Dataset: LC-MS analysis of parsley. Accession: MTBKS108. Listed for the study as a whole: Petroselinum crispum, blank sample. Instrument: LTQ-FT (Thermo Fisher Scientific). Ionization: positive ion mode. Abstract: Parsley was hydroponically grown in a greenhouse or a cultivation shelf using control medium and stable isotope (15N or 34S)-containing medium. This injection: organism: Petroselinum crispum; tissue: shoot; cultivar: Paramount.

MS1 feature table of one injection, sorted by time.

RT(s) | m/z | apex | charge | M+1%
2274 | 805.3141 | 4.8e4 | 1 | 38
2274 | 403.1601 | 4.4e4 | - | -
2274 | 441.1160 | 4.2e4 | 1 | 20
2274 | 581.6056 | 3.7e4 | - | -
2274 | 526.2160 | 3.6e4 | - | -
2274 | 1224.4953 | 3.2e4 | 1 | 45
2274 | 799.2884 | 3.2e4 | 1 | 40
2274 | 565.2134 | 2.8e4 | 1 | 24
2274 | 480.4591 | 2.4e4 | - | -
2274 | 937.3572 | 2.4e4 | 1 | 41
2274 | 430.1199 | 2.4e4 | 2 | 36
2274 | 1381.2652 | 2.3e4 | - | -
2274 | 552.5262 | 2.1e4 | - | -
2274 | 843.2703 | 2.1e4 | 1 | 39
2274 | 559.1876 | 2.0e4 | - | -
2276 | 462.1974 | 6.5e4 | 1 | 18
2276 | 448.2181 | 6.2e4 | 1 | 23
2276 | 526.2080 | 2.8e4 | - | -
2276 | 776.2987 | 2.7e4 | 1 | 46
2276 | 650.0191 | 2.5e4 | - | -
2278 | 374.1448 | 2.8e4 | - | -
2278 | 631.1966 | 2.7e4 | 2 | 60
2280 | 483.2805 | 8.8e4 | 1 | 22
2280 | 615.2502 | 3.1e4 | 1 | 34
2282 | 884.4144 | 4.5e4 | 1 | 33
2282 | 434.2025 | 3.2e4 | 1 | 21
2282 | 526.2286 | 3.0e4 | - | -
2282 | 650.0456 | 2.7e4 | - | -
2282 | 1116.3444 | 2.5e4 | 1 | 69
2282 | 613.9338 | 2.3e4 | - | -
2284 | 718.2554 | 3.8e4 | 1 | 32
2284 | 581.6329 | 3.1e4 | - | -
2284 | 526.2394 | 3.0e4 | - | -
2284 | 316.1015 | 2.6e4 | - | -
2284 | 476.2705 | 2.2e4 | - | -
2286 | 697.1393 | 9.6e4 | 1 | 33
2286 | 1054.2687 | 2.9e4 | 1 | 62
2286 | 532.2229 | 2.5e4 | - | -
2286 | 480.4724 | 2.2e4 | - | -
2286 | 425.1756 | 2.1e4 | - | -
2286 | 625.1773 | 2.1e4 | 1 | 22
2287 | 465.2335 | 5.4e4 | 1 | 24
2287 | 354.1760 | 4.3e4 | 1 | 14
2287 | 1393.3190 | 3.9e4 | 1 | 66
2287 | 820.3437 | 3.6e4 | 1 | 43
2287 | 462.2550 | 2.1e4 | 1 | 22
2289 | 876.3491 | 3.4e4 | 1 | 41
2289 | 315.1804 | 3.4e4 | - | -
2289 | 333.1909 | 3.3e4 | - | -
2289 | 314.1058 | 2.2e4 | - | -
2289 | 874.3542 | 2.1e4 | 1 | 34
2291 | 447.2230 | 7.1e4 | 1 | 25
2291 | 798.3394 | 3.6e4 | 1 | 40
2291 | 518.2450 | 3.2e4 | - | -
2291 | 796.3437 | 2.1e4 | - | -
2295 | 309.1908 | 1.1e5 | - | -
2295 | 528.1927 | 5.2e4 | 1 | 20
2295 | 627.1929 | 4.7e4 | 1 | 32
2295 | 578.2481 | 3.5e4 | - | -
2295 | 573.2760 | 2.5e4 | - | -
2295 | 581.6056 | 2.3e4 | - | -
2295 | 976.4980 | 2.2e4 | 1 | 37
2295 | 881.4592 | 2.1e4 | 1 | 53
2297 | 478.1922 | 1.1e5 | 1 | 20
2297 | 644.2190 | 3.4e4 | 1 | 32
2297 | 425.0927 | 3.1e4 | - | -
2299 | 454.2285 | 4.3e4 | 1 | 17
2299 | 367.1963 | 2.1e4 | - | -
2301 | 371.2065 | 8.7e4 | 1 | 22
2301 | 611.1612 | 5.3e4 | 1 | 26
2301 | 672.2869 | 3.5e4 | 1 | 29
2303 | 526.2498 | 3.3e4 | 1 | 28
2303 | 510.2185 | 3.2e4 | 1 | 31
2303 | 670.2352 | 3.1e4 | 1 | 37
2305 | 348.2019 | 4.6e4 | 1 | 16
2307 | 358.2257 | 1.1e5 | 1 | 14
2307 | 526.2221 | 3.2e4 | - | -
2307 | 456.2078 | 3.1e4 | 1 | 17
2309 | 295.1572 | 8.4e4 | 1 | 13
2309 | 561.2181 | 3.8e4 | 1 | 29
2309 | 613.9272 | 2.4e4 | - | -
2309 | 690.6651 | 2.3e4 | - | -
2310 | 423.1630 | 7.1e4 | 1 | 22
2310 | 526.2085 | 3.1e4 | - | -
2310 | 650.0203 | 2.9e4 | - | -
2310 | 427.1238 | 2.9e4 | 1 | 24
2310 | 407.1890 | 2.4e4 | - | -
2310 | 480.4527 | 2.2e4 | - | -
2310 | 613.9081 | 2.2e4 | - | -
2310 | 690.6457 | 2.2e4 | - | -
2312 | 625.1774 | 2.4e4 | 1 | 41
2314 | 1453.3413 | 9.1e4 | 1 | 67
2314 | 526.2142 | 3.1e4 | - | -
2314 | 1247.3700 | 2.9e4 | 1 | 63
2316 | 452.2131 | 1.0e5 | 1 | 21
2316 | 613.9162 | 2.5e4 | - | -
2316 | 417.1759 | 2.4e4 | - | -
2316 | 489.2908 | 2.3e4 | - | -
2316 | 480.4593 | 2.2e4 | - | -
2318 | 581.6157 | 3.4e4 | - | -
